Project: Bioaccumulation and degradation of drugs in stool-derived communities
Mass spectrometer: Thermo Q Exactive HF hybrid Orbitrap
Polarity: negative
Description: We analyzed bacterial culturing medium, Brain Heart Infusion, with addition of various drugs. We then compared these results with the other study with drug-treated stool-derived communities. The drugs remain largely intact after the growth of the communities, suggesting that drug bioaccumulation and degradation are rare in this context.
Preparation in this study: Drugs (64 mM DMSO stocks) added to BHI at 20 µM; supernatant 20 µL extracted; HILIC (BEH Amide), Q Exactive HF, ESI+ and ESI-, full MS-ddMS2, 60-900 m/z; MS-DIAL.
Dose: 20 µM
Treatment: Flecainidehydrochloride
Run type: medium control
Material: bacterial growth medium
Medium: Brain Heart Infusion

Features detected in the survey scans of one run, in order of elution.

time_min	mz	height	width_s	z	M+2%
0.54	139.039	1.4e5	3	-	-
0.54	238.108	1.4e6	5	1	-
0.54	354.240	8.9e5	3	1	-
0.54	110.024	5.4e5	2	-	-
0.54	214.072	5.1e5	6	-	-
0.54	224.093	5.1e5	6	-	-
0.54	283.130	4.6e5	4	-	-
0.54	177.040	4.5e5	5	-	-
0.54	512.148	4.2e5	2	-	-
0.54	178.050	3.7e5	5	-	-
0.54	230.996	3.5e5	4	-	-
0.54	253.119	2.7e5	4	-	-
0.54	297.145	2.7e5	5	-	-
0.54	254.103	2.7e5	5	-	-
0.54	182.045	2.6e5	3	-	-
0.54	232.101	2.4e5	4	-	-
0.54	157.067	2.3e5	3	-	-
0.54	271.999	2.3e5	3	-	-
0.54	388.224	2.1e5	3	-	-
0.54	289.156	2.1e5	7	-	-
0.54	123.056	1.8e5	2	-	-
0.54	322.177	1.8e5	5	-	-
0.54	327.005	1.7e5	5	-	-
0.54	203.129	1.6e5	3	-	-
0.54	99.925	1.5e5	10	-	-
0.54	223.109	1.4e5	8	-	-
0.54	196.098	1.4e5	6	-	-
0.55	115.003	1.4e6	1	-	-
0.55	271.130	9.3e5	6	1	33
0.55	124.040	3.8e5	5	-	-
0.55	329.234	2.8e5	2	-	-
0.55	358.166	2.7e5	6	-	-
0.55	188.897	2.6e5	3	-	-
0.55	340.224	2.4e5	5	-	-
0.55	299.198	1.8e5	3	-	-
0.55	202.929	1.8e5	3	-	-
0.55	466.160	1.7e5	2	-	-
0.55	227.104	1.6e5	8	-	-
0.55	369.144	1.5e5	2	-	-
0.55	396.251	1.5e5	3	-	-
0.55	211.108	1.4e5	6	-	-
0.55	302.140	1.4e5	5	-	-
0.56	153.066	1.6e6	4	1	-
0.56	126.019	9.6e5	2	-	-
0.56	355.128	3.8e5	3	1	44
0.56	190.894	2.1e5	2	-	-
0.56	385.160	1.7e5	6	-	-
0.56	139.006	1.6e5	4	-	-
0.56	94.029	1.6e5	5	-	-
0.56	319.166	1.4e5	7	-	-
0.56	179.046	1.3e5	5	-	-
0.56	271.167	1.0e6	6	1	-
0.56	242.013	7.8e5	3	-	-
0.56	173.081	6.5e5	4	-	-
0.56	330.135	5.8e5	2	-	-
0.56	166.050	3.7e5	5	-	-
0.56	309.146	3.2e5	4	-	-
0.56	71.013	3.1e5	4	-	-
0.56	143.071	2.3e5	5	-	-
0.56	241.156	2.3e5	6	-	-
0.56	341.112	2.1e5	3	-	-
0.56	278.140	2.1e5	5	-	-
0.56	315.099	1.9e5	3	-	-
0.56	329.172	1.9e5	5	-	-
0.56	309.125	1.7e5	3	-	-
0.56	252.948	1.7e5	4	-	-
0.56	258.098	1.6e5	3	-	-
0.56	352.188	1.6e5	4	-	-
0.56	266.016	1.5e5	3	-	-
0.56	239.104	1.5e5	6	-	-
0.57	95.024	9.2e5	4	-	-
0.57	285.182	7.8e5	3	1	-
0.57	167.034	7.5e5	4	-	-
0.57	250.109	6.1e5	3	1	-
0.57	245.094	1.6e5	3	-	-
0.57	109.040	1.6e5	6	-	-
0.57	399.176	1.4e5	3	-	-
0.57	437.291	1.4e5	3	-	-
0.58	182.009	7.2e5	4	-	-
0.58	153.030	7.1e5	3	-	-
0.58	275.140	4.6e5	3	-	-
0.58	497.093	3.7e5	4	-	-
0.58	185.042	3.5e5	3	-	-
0.58	138.019	3.3e5	3	-	-
0.58	249.153	2.9e5	4	-	-
0.58	143.051	2.5e5	4	-	-
0.58	249.008	1.9e5	2	-	-
0.58	321.148	1.9e5	8	-	-
0.58	131.046	1.6e5	7	-	-
0.58	216.980	5.3e5	5	-	-
0.58	205.073	5.1e5	4	-	-
0.58	273.088	3.1e5	6	-	-
0.58	257.984	3.0e5	3	-	-
0.58	244.119	1.8e5	14	-	-
0.58	171.066	1.7e5	4	-	-
0.58	278.103	1.6e5	7	-	-
0.58	208.061	1.6e5	6	-	-
0.58	305.151	1.5e5	5	-	-
0.58	326.209	1.4e5	6	-	-
0.58	189.113	1.3e5	2	-	-
0.59	61.987	9.8e5	6	-	-
0.59	159.066	5.8e5	3	-	-
0.59	174.059	3.5e5	7	-	-
0.59	317.172	3.0e5	5	-	-
0.59	207.051	2.8e5	5	-	-
0.59	301.091	2.1e5	2	-	-
0.59	227.092	1.5e5	3	-	-
0.59	250.941	1.4e5	2	-	-
0.59	531.194	1.4e5	3	-	-
0.59	197.022	1.4e5	3	-	-
0.59	266.104	1.4e5	2	-	-
0.59	295.130	1.4e5	6	-	-
0.60	142.033	1.1e6	5	-	-
0.60	260.970	1.1e6	3	-	-
0.60	255.129	1.0e6	4	-	-
0.60	229.033	9.2e5	3	-	-
0.60	257.114	7.9e5	5	1	-
0.60	279.109	3.6e5	3	-	-
0.60	244.029	3.4e5	3	-	-
0.60	301.974	3.2e5	3	-	-
0.60	199.072	3.1e5	3	-	-
0.60	272.093	3.0e5	10	-	-
0.60	127.000	2.6e5	5	-	-
0.60	147.044	2.4e5	4	-	-
0.60	333.028	2.4e5	3	-	-
0.60	451.293	2.2e5	6	-	-
0.60	184.043	2.2e5	6	-	-
0.60	199.978	2.2e5	4	-	-
0.60	123.019	2.1e5	4	-	-
0.60	289.974	1.9e5	2	-	-
0.60	345.081	1.9e5	2	-	-
0.60	421.162	1.9e5	2	-	-
0.60	224.056	1.8e5	5	-	-
0.60	245.007	1.6e5	3	-	-
0.60	290.161	1.4e5	3	-	-
0.61	382.199	1.4e6	6	1	-
0.61	186.023	1.2e6	5	1	-
0.61	305.114	1.1e6	6	-	-
0.61	220.098	6.7e5	6	1	-
0.61	323.099	6.6e5	2	-	-
0.61	295.086	3.6e5	3	-	-
0.61	202.072	3.5e5	6	-	-
0.61	78.985	3.0e5	6	-	-
0.61	283.166	2.4e5	7	-	-
0.61	274.093	2.4e5	6	-	-
0.61	334.151	2.4e5	2	-	-
0.61	339.156	2.3e5	6	-	-
0.61	377.018	1.9e5	2	-	-
0.61	108.045	3.0e5	6	-	-
0.61	262.109	2.9e5	7	-	-
0.61	204.070	2.8e5	7	-	-
0.61	128.071	2.8e5	6	-	-
0.61	245.097	2.3e5	3	-	-
0.61	241.029	2.1e5	7	-	-
0.61	168.066	2.0e5	6	-	-
0.61	303.138	1.9e5	4	-	-
0.61	205.035	1.4e5	2	-	-
0.62	180.981	5.1e5	8	-	-
0.62	202.965	5.0e5	3	-	-
0.62	228.034	4.7e5	8	-	-
0.62	303.156	4.0e5	6	-	-
0.62	171.027	3.9e5	3	-	-
0.62	206.997	3.5e5	4	-	-
0.62	198.077	3.2e5	8	-	-
0.62	185.962	2.8e5	2	-	-
0.62	212.038	2.2e5	5	-	-
0.62	216.124	1.9e5	9	-	-
0.62	180.030	1.9e5	10	-	-
0.62	111.957	1.5e5	7	-	-
0.63	257.151	1.2e6	7	1	-
0.63	125.024	4.7e5	5	-	-
0.63	306.118	2.4e5	6	-	-
0.63	288.109	2.4e5	3	-	-
0.63	286.091	2.2e5	4	-	-
0.63	318.028	2.2e5	4	-	-
0.63	264.019	1.6e5	11	-	-
0.63	345.203	1.5e5	3	-	-
0.63	286.141	1.5e5	8	-	-
0.63	187.108	1.4e5	23	-	-
0.64	240.086	2.3e5	4	-	-
0.64	191.855	2.0e5	5	-	-
0.64	445.194	1.7e5	3	-	-
0.64	95.934	1.3e5	6	-	-
0.64	178.965	3.2e5	3	-	-
0.64	257.076	2.0e5	3	-	-
0.64	293.097	1.9e5	6	-	-
0.64	141.867	1.8e5	7	-	-
0.64	208.856	1.7e5	8	-	-
0.64	143.864	1.3e5	6	-	-
0.65	144.045	8.4e5	3	-	-
0.65	139.051	8.2e5	4	-	-
0.65	334.162	5.1e5	4	-	-
0.65	235.093	4.3e5	3	-	-
0.65	352.009	2.4e5	3	-	-
0.65	349.137	2.4e5	3	-	-
0.65	167.931	1.7e5	6	-	-
0.66	320.146	1.4e6	3	-	-
0.66	189.858	1.1e6	7	-	-
0.66	366.152	4.0e5	6	-	-
0.66	411.131	3.8e5	3	1	-
